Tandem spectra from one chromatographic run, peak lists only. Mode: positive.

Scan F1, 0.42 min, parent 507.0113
pk 507.0108 100, pk 310.8466 28, pk 397.0409 13, pk 187.0988 11, pk 114.8930 10
pk 136.9395 9, pk 234.9169 9, pk 408.8236 8, pk 308.8477 7, pk 395.0446 7
pk 212.8696 6, pk 112.8954 5, pk 332.8945 5, pk 236.9153 4, pk 334.8899 4
pk 189.0958 3, pk 285.0756 3, pk 210.8717 3, pk 138.9373 2, pk 151.1227 2
pk 406.8276 1, pk 172.9757 1

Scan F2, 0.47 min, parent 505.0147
pk 505.0146 100, pk 395.0458 16, pk 308.8500 14, pk 187.0999 13, pk 112.8959 5
pk 234.9181 5, pk 136.9405 4, pk 332.8940 4, pk 210.8720 4, pk 285.0773 4
pk 406.8254 3, pk 151.1234 2, pk 172.9775 1

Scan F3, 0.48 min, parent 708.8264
pk 610.8506 100, pk 512.8752 86, pk 332.8943 63, pk 316.9195 57, pk 414.8961 57
pk 234.9159 52, pk 708.8234 45, pk 136.9402 27, pk 528.8429 17, pk 218.9419 16
pk 176.8753 8, pk 512.8051 6, pk 512.7604 5, pk 648.8322 4, pk 430.8650 4
pk 430.8784 4, pk 387.1099 3, pk 528.8635 2

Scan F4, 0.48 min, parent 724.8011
pk 332.8935 100, pk 528.8434 73, pk 626.8226 72, pk 234.9170 61, pk 430.8699 38
pk 136.9396 13, pk 176.8767 10, pk 626.7593 8, pk 430.7815 5, pk 664.8848 5
pk 649.3013 4, pk 350.7748 3, pk 294.8706 2

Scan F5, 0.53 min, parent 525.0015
pk 525.0038 100, pk 453.9654 26, pk 427.1396 12, pk 425.1372 6, pk 132.0574 5
pk 413.0335 5, pk 134.0542 3, pk 203.0954 3, pk 415.0286 2, pk 174.9750 2
pk 205.0947 1, pk 172.9772 1, pk 270.9479 1, pk 341.9977 1, pk 451.9521 1
pk 112.8951 1, pk 368.8596 1, pk 176.8729 1, pk 426.1402 1, pk 464.9872 1
pk 360.9546 1, pk 427.0357 1

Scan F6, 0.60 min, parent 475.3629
pk 475.3644 100, pk 376.2598 97, pk 100.1125 10, pk 302.1884 3, pk 293.1875 2

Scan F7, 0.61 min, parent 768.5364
pk 376.2581 100, pk 393.2849 73, pk 768.5375 17, pk 751.5109 16, pk 375.0560 2

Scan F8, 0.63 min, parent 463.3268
pk 376.2595 100, pk 463.3273 90, pk 88.0757 12, pk 302.1848 3, pk 293.1875 3

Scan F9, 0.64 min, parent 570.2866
pk 195.0351 100, pk 570.2860 97, pk 116.9671 12, pk 244.2253 4, pk 134.9790 4
pk 376.2594 2

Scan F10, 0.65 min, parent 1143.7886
pk 393.2856 100, pk 768.5366 79, pk 376.2580 55, pk 751.5109 29, pk 1143.7904 19

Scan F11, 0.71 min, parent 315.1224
pk 149.0587 100, pk 280.2339 18, pk 105.0341 14, pk 232.9938 14, pk 254.9754 5
pk 298.2484 4, pk 279.2474 4, pk 194.9648 3, pk 262.2210 3, pk 244.2090 2
pk 194.9108 2, pk 77.0398 2

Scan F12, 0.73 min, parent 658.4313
pk 244.2270 100, pk 415.2206 40, pk 658.4268 23, pk 414.2249 22, pk 398.2489 8
pk 272.2589 5, pk 414.2050 5, pk 459.2776 4, pk 641.4148 4, pk 464.3106 3
pk 432.8916 3

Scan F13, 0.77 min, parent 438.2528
pk 244.2271 100, pk 438.2578 14, pk 100.0767 4, pk 226.2169 2, pk 393.2594 2

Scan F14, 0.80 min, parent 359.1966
pk 359.1968 100, pk 342.0923 32, pk 341.2068 17, pk 256.9601 8, pk 298.9534 5
pk 254.9716 5, pk 121.0019 4, pk 324.2572 4, pk 342.2716 3, pk 299.2007 3
pk 257.0049 2, pk 326.1866 2, pk 217.0240 2, pk 252.0726 2, pk 136.9309 2
pk 145.1075 1, pk 277.0779 1, pk 59.0678 1, pk 299.0157 1, pk 165.1423 1
pk 139.9142 1, pk 59.0583 1

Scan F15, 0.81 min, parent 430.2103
pk 430.2097 100, pk 319.9256 15, pk 208.9534 12, pk 98.9851 11, pk 318.9225 6
pk 209.9566 5, pk 413.2336 2, pk 74.9995 1

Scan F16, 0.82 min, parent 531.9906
pk 100.1124 100, pk 531.9881 43, pk 83.0869 9, pk 472.8343 6, pk 55.0569 3
pk 358.8762 2

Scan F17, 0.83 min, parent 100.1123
pk 55.0569 100, pk 83.0872 77, pk 100.1139 52, pk 53.0414 5

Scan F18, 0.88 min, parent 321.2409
pk 321.2411 100, pk 98.9852 14, pk 210.9517 12, pk 208.9559 9, pk 303.2313 6
pk 80.9726 5, pk 200.9754 5, pk 200.9685 4, pk 200.1689 3, pk 304.2109 3
pk 205.1647 3, pk 161.1315 2, pk 261.1219 2, pk 227.1770 2, pk 207.1333 2
pk 157.0258 2, pk 131.0770 1, pk 285.2240 1, pk 111.1128 1

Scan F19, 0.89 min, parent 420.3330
pk 420.3329 100, pk 195.1214 37, pk 191.1786 30, pk 135.1155 30, pk 325.0449 14
pk 313.0052 10, pk 385.2735 10, pk 240.1363 10, pk 341.2614 9, pk 239.1354 7
pk 253.2163 7, pk 300.1568 7, pk 121.1025 7, pk 195.0314 7, pk 209.1944 7
pk 151.0979 7, pk 95.0878 7, pk 151.1069 5, pk 89.0634 5, pk 83.0836 5
pk 153.1258 4, pk 133.0832 4

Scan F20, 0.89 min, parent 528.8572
pk 528.8522 100, pk 210.9225 17, pk 100.1123 17, pk 101.1166 12, pk 356.8708 12
pk 172.8619 11, pk 174.8569 9, pk 266.8568 8, pk 284.8841 7, pk 212.9205 7
pk 376.8881 7, pk 335.2292 7, pk 228.8933 6, pk 418.8977 6, pk 358.8634 5
pk 228.9300 5, pk 472.1368 5, pk 232.9838 3, pk 392.8855 3, pk 358.8958 3
pk 326.8746 3, pk 246.8961 3

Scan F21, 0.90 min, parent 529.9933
pk 100.1122 100, pk 529.9925 44, pk 470.8434 11, pk 83.0869 9

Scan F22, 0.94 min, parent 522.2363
pk 449.1480 100, pk 393.0847 42, pk 522.2411 16, pk 337.0260 11, pk 505.2132 7
pk 260.9926 6, pk 337.2708 6, pk 466.1788 3

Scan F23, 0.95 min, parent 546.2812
pk 528.8802 100, pk 361.2769 38, pk 546.2891 27, pk 210.9498 11, pk 324.9176 6
pk 322.9106 6, pk 98.9854 6, pk 212.9458 6, pk 322.9300 4, pk 206.9753 4
pk 95.0059 3, pk 93.0093 3, pk 320.9092 3, pk 320.9269 3, pk 203.1798 3
pk 76.9987 3, pk 204.9800 3, pk 434.1877 2, pk 269.2334 2, pk 416.9360 2

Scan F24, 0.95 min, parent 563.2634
pk 563.2603 100, pk 59.0634 11, pk 300.2768 5, pk 546.3539 5, pk 184.0651 4
pk 483.4177 3, pk 243.1725 3, pk 503.2265 2, pk 327.2768 2, pk 300.7697 2
pk 195.0317 1, pk 486.4604 1

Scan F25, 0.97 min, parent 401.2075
pk 59.0628 100, pk 296.9586 12, pk 341.0946 9, pk 365.2853 7, pk 240.1343 7
pk 289.0580 6, pk 239.1328 6, pk 281.1448 3, pk 300.1558 3, pk 365.2632 2
pk 341.1584 2, pk 281.1697 2

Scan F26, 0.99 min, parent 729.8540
pk 712.8237 100, pk 172.9756 18, pk 729.8497 15, pk 394.9115 12, pk 282.9442 11
pk 392.9151 11, pk 284.9427 5, pk 174.9730 2

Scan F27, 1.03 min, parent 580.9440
pk 59.0622 100, pk 580.9436 59, pk 184.0659 3

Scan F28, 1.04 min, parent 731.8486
pk 714.8227 100, pk 731.8480 16, pk 172.9755 16, pk 394.9104 12, pk 284.9421 8
pk 282.9449 7, pk 396.9081 7, pk 174.9732 4, pk 392.9108 4

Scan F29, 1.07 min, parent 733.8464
pk 716.8214 100, pk 733.8470 18, pk 172.9764 12, pk 396.9091 11, pk 284.9425 9
pk 394.9114 7, pk 174.9730 7, pk 282.9456 3, pk 286.9409 3, pk 398.9038 3
pk 606.8561 3

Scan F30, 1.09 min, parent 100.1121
pk 55.0569 100, pk 83.0878 66, pk 100.1139 51, pk 53.0406 2

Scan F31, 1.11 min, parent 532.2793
pk 532.2792 100, pk 473.2061 29, pk 515.3564 26, pk 403.2318 7, pk 277.2152 5
pk 162.9554 5, pk 233.1886 3, pk 133.0862 3, pk 177.1126 2, pk 321.2427 2
pk 311.2636 2, pk 165.0925 2, pk 121.0642 2, pk 315.1787 1, pk 209.1174 1
pk 89.0607 1, pk 86.0989 1, pk 530.5679 1, pk 221.1415 1, pk 259.2085 1
pk 530.6530 1, pk 147.0784 1

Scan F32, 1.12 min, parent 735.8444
pk 718.8132 100, pk 396.9114 11, pk 172.9769 11, pk 174.9740 8, pk 284.9441 6
pk 286.9398 4, pk 394.9136 4, pk 398.9113 3

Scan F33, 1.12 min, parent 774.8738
pk 774.8769 100, pk 59.0624 18, pk 272.2714 2

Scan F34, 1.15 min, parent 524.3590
pk 524.3607 100, pk 339.2872 34, pk 515.8536 26, pk 516.3038 13, pk 291.2339 12
pk 247.2011 9, pk 452.7734 9, pk 473.2077 8, pk 89.0612 6, pk 133.0852 6
pk 147.0838 5, pk 121.0665 4, pk 87.0521 4, pk 273.2128 3, pk 272.2554 3
pk 335.2486 3, pk 93.0652 3, pk 209.1135 3, pk 155.1182 3, pk 309.1791 3
pk 473.1936 3, pk 464.1969 3

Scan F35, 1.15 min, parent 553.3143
pk 553.3127 100, pk 495.3277 29, pk 184.0727 16, pk 494.3248 4, pk 185.0752 3
pk 275.2722 1, pk 477.3076 1, pk 551.5657 1, pk 429.1697 1

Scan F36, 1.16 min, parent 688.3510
pk 494.3236 100, pk 184.0730 38, pk 688.3511 15, pk 476.3105 5

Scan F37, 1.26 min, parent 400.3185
pk 271.1544 100, pk 383.2794 84, pk 165.0899 18, pk 121.0640 18, pk 209.1161 6
pk 133.0853 6, pk 89.0602 6, pk 57.0720 5, pk 277.2172 5, pk 233.1890 4
pk 177.1110 3, pk 300.1650 3, pk 147.0801 2, pk 183.1014 2

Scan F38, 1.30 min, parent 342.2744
pk 59.0626 100, pk 307.2633 92, pk 325.2742 48, pk 342.2794 42, pk 301.0767 23
pk 301.1451 22, pk 289.2615 17, pk 133.0995 15, pk 95.0858 10, pk 195.0513 9
pk 325.1827 9, pk 293.2117 9, pk 279.2586 8, pk 253.2075 8, pk 195.0326 7
pk 307.2142 6, pk 135.0778 6, pk 240.9810 5, pk 241.0446 5, pk 209.1501 5
pk 195.1538 5, pk 81.0728 5

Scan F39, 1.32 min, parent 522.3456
pk 522.3445 100, pk 184.0722 44, pk 185.0756 18, pk 186.0765 12, pk 504.3507 2
pk 125.0001 2, pk 504.3341 2, pk 195.0379 1, pk 86.0961 1, pk 520.6843 1
pk 87.1001 1

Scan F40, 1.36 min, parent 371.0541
pk 371.0553 100, pk 195.0386 75, pk 116.9682 47, pk 59.0625 19, pk 329.0113 15
pk 268.2859 13, pk 268.9543 10, pk 353.0525 9, pk 310.9958 9, pk 353.0312 7
pk 88.0783 6, pk 240.2345 6, pk 268.2637 6, pk 258.2358 5, pk 129.0616 4
pk 328.9897 3, pk 329.0691 3, pk 134.9842 3, pk 293.0123 3, pk 118.9833 3
pk 208.8910 3, pk 195.0651 3

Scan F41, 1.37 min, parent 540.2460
pk 540.2462 100, pk 479.1874 73, pk 497.1936 11, pk 343.1920 6, pk 522.8929 5
pk 482.3132 5, pk 179.9832 4, pk 195.0361 3, pk 379.1617 2, pk 184.0709 2
pk 318.9205 2, pk 283.1648 2, pk 482.3418 2, pk 136.9369 1, pk 538.5287 1

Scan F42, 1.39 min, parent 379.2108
pk 214.9539 100, pk 280.0963 90, pk 149.0236 78, pk 258.9524 55, pk 217.0166 51
pk 297.1821 39, pk 279.1032 33, pk 154.9288 21, pk 100.1256 20, pk 256.9687 18
pk 279.1740 14, pk 245.2243 13, pk 113.1380 12, pk 98.9741 11, pk 172.9413 11
pk 202.0534 8, pk 276.9777 7, pk 119.0750 6, pk 101.0556 6, pk 297.2132 5
pk 249.0767 5, pk 59.0642 4

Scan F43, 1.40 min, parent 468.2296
pk 100.1119 100, pk 468.2266 80, pk 274.2732 29, pk 283.1754 20, pk 451.2863 18
pk 195.0367 16, pk 83.0868 14, pk 184.0699 11, pk 327.2655 10, pk 273.2684 10
pk 339.2937 10, pk 339.2839 7, pk 133.0858 6, pk 408.1892 6, pk 339.3159 5
pk 149.0355 3, pk 272.2736 3, pk 116.9675 3, pk 55.0536 2

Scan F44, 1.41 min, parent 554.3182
pk 554.3221 100, pk 495.2498 40, pk 413.2707 25, pk 365.3022 9, pk 349.2684 8
pk 371.1037 7, pk 371.2516 6, pk 355.0704 5, pk 146.9825 5, pk 413.2999 4
pk 537.3175 3, pk 464.3451 2, pk 195.0349 2, pk 257.2142 1, pk 129.0697 1
pk 104.1082 1, pk 157.1036 1

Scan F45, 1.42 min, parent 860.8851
pk 860.8972 100, pk 558.3074 46, pk 59.0607 29, pk 530.3165 28, pk 86.0948 4
pk 59.0815 4, pk 184.0709 3

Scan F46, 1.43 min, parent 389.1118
pk 195.0355 100, pk 116.9678 30, pk 371.0544 18, pk 134.9789 4, pk 152.9894 2

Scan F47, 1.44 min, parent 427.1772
pk 59.0621 100, pk 232.9900 82, pk 427.1748 79, pk 267.1568 35, pk 386.1992 31
pk 326.2190 31, pk 240.2319 30, pk 324.3248 14, pk 383.1366 14, pk 217.0177 10
pk 349.2059 10, pk 195.0327 7, pk 100.1116 7, pk 367.1959 7, pk 401.1562 4

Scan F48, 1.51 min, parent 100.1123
pk 55.0573 100, pk 83.0872 71, pk 100.1142 52, pk 53.0412 3

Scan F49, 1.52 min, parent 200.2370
pk 98.9752 100, pk 200.2372 45, pk 140.0034 18, pk 159.0339 13, pk 158.9963 12
pk 54.9898 7, pk 71.9529 5, pk 116.9852 5, pk 71.0854 3, pk 123.0830 2
pk 57.0713 2, pk 57.0771 2

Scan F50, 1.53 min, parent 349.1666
pk 349.1661 100, pk 308.2165 72, pk 240.2329 40, pk 289.1570 31, pk 307.9814 20
pk 267.1619 16, pk 332.2876 11, pk 331.9532 9, pk 113.0631 6, pk 279.9572 6
pk 267.1776 6, pk 120.9659 6, pk 114.0594 5, pk 229.9135 4, pk 205.0657 4
pk 160.1368 3, pk 279.9407 2

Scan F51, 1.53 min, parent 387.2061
pk 267.1627 100, pk 370.1277 39, pk 328.0812 28, pk 327.1869 18, pk 285.1738 18
pk 327.2145 5, pk 345.1978 4, pk 327.0741 4, pk 387.2085 3, pk 268.1689 2
pk 216.0240 2, pk 195.0323 2, pk 233.0442 2, pk 369.2841 2

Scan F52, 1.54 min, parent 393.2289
pk 376.2585 100, pk 149.0229 9, pk 302.1917 7, pk 292.1993 5, pk 376.7583 4
pk 195.0396 4, pk 209.1251 3, pk 333.1672 3, pk 150.0303 3, pk 376.2051 2
pk 351.1942 2, pk 302.1777 2

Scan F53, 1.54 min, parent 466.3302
pk 325.2742 100, pk 272.2570 67, pk 272.2931 34, pk 448.2768 12, pk 184.0743 10
pk 240.0973 8, pk 195.0427 7, pk 431.3151 7, pk 425.1856 6, pk 124.9967 6
pk 413.3089 6, pk 181.0256 5, pk 104.1104 5, pk 405.2291 5, pk 251.2345 5
pk 86.0975 4, pk 449.3197 4, pk 62.0604 3, pk 449.2150 3, pk 448.3103 3
pk 100.0775 3, pk 254.2436 3

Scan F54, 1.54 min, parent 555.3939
pk 267.1650 100, pk 495.3660 74, pk 497.3440 38, pk 285.1759 37, pk 184.0708 36
pk 497.2686 22, pk 327.1819 20, pk 495.2442 19, pk 495.3911 18, pk 546.8495 18
pk 497.2908 17, pk 435.1371 16, pk 327.2157 15, pk 495.2641 13, pk 479.3355 10
pk 390.9734 9, pk 184.0894 7, pk 493.2800 7, pk 371.1102 6, pk 555.3989 5
pk 137.0480 5, pk 133.0865 5

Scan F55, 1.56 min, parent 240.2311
pk 240.2324 100, pk 195.0344 17, pk 116.9676 15, pk 72.0445 7, pk 223.1196 5
pk 180.9781 2, pk 149.0199 2, pk 205.1143 2, pk 157.9742 2, pk 134.9811 2
pk 133.0816 2, pk 99.0474 2, pk 179.9874 2, pk 69.0722 1, pk 177.0524 1
pk 81.0662 1, pk 135.0762 1, pk 134.9729 1, pk 95.0916 1, pk 197.7850 1
pk 195.1204 1, pk 158.0097 1

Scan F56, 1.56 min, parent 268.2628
pk 268.2639 100, pk 195.0375 18, pk 223.9737 17, pk 223.1196 12, pk 149.0188 10
pk 250.9814 9, pk 233.1542 8, pk 250.2140 7, pk 233.1020 6, pk 73.0322 6
pk 191.1886 6, pk 177.0505 6, pk 250.2419 4, pk 106.9643 4, pk 77.0424 4
pk 251.1865 3, pk 60.0460 3, pk 55.0557 3, pk 116.9698 3, pk 95.0840 3
pk 250.9982 2, pk 56.0524 2

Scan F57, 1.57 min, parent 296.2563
pk 296.2556 100, pk 149.0234 52, pk 279.2287 20, pk 279.1630 18, pk 205.0825 17
pk 197.0439 14, pk 184.0179 14, pk 195.0357 12, pk 116.9685 12, pk 279.1792 11
pk 238.0848 11, pk 166.0019 8, pk 261.2154 7, pk 107.0803 7, pk 88.0782 6
pk 121.0272 6, pk 196.0353 6, pk 67.0564 5, pk 243.2083 5, pk 278.2809 5
pk 166.0139 5, pk 261.2298 4

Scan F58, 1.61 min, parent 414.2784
pk 294.1813 100, pk 293.1771 28, pk 397.2952 25, pk 271.1537 23, pk 354.2038 20
pk 100.1124 20, pk 312.1929 14, pk 414.2823 8, pk 165.0905 5, pk 121.0650 5
pk 311.1923 5, pk 89.0600 3, pk 353.2000 3, pk 379.2757 3, pk 294.0088 2

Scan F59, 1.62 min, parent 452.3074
pk 258.2788 100, pk 195.0382 39, pk 452.3018 21, pk 367.1958 12, pk 239.1463 8
pk 116.9681 6, pk 100.1142 5, pk 434.8923 5, pk 184.0800 4, pk 435.1999 4
pk 332.1643 4, pk 435.3671 3, pk 89.0620 3, pk 153.0911 3, pk 183.1000 3

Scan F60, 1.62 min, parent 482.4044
pk 482.4014 100, pk 288.2887 84, pk 283.1783 56, pk 465.3766 30, pk 339.2881 26
pk 447.2879 22, pk 300.2901 17, pk 177.1138 16, pk 239.1503 15, pk 133.0822 14
pk 184.0732 12, pk 89.0610 11, pk 183.0429 11, pk 465.3491 10, pk 339.3055 8
pk 465.3993 7, pk 441.3269 7, pk 133.0878 5, pk 209.0268 5, pk 465.1999 5
pk 465.2821 5, pk 258.2780 3

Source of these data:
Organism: Homo sapiens
Material: cultured liver cells
Strain: HepG2
Method: positive mode QTOF
Dataset: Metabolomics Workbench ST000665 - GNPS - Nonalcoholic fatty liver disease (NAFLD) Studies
